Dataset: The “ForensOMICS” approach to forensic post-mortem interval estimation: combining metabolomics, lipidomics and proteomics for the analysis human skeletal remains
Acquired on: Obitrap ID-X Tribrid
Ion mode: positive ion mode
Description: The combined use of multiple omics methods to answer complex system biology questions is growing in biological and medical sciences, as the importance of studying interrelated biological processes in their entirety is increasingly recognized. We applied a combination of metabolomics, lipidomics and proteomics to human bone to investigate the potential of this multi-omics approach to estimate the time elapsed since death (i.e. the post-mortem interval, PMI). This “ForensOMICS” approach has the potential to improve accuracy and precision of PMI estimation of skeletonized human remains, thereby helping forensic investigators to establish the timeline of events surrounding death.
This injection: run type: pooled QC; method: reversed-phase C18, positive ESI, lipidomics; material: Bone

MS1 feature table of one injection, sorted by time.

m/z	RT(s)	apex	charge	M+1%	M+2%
900.766	627	5.0e5	-	-	-
894.805	628	8.5e5	-	-	-
671.578	628	6.3e5	-	-	-
921.313	628	5.3e5	-	-	-
570.422	628	4.8e5	-	-	-
744.655	629	1.6e6	1	61	-
706.615	629	5.6e5	-	-	-
672.527	629	5.0e5	-	-	-
734.646	629	5.0e5	-	-	-
658.477	629	4.9e5	-	-	-
829.729	629	1.9e6	-	-	-
987.842	629	6.0e5	-	-	-
637.116	629	5.9e5	-	-	-
596.714	629	5.8e5	-	-	-
1022.896	629	5.1e5	-	-	-
840.729	630	1.4e6	1	46	-
974.838	630	8.8e5	-	-	-
868.759	630	7.7e5	1	67	-
695.704	630	5.9e5	-	-	-
994.865	631	1.3e6	1	76	-
909.624	631	1.1e6	-	-	-
872.774	631	1.0e6	1	54	-
888.614	631	7.5e5	-	-	-
896.786	631	6.2e5	-	-	-
642.448	631	6.0e5	-	-	-
837.593	631	5.8e5	-	-	-
932.647	631	5.4e5	-	-	-
754.476	631	5.2e5	-	-	-
370.357	631	1.9e6	-	-	-
682.615	631	1.1e6	-	-	-
363.312	632	5.1e5	-	-	-
664.605	633	2.1e6	1	48	-
845.724	633	9.4e5	-	-	-
866.740	633	9.0e5	1	60	-
727.625	633	7.3e5	-	-	-
810.719	633	7.0e5	-	-	-
894.778	633	2.0e6	1	51	-
765.681	633	7.8e5	-	-	-
683.618	633	5.3e5	-	-	-
1083.326	634	1.1e6	1	82	-
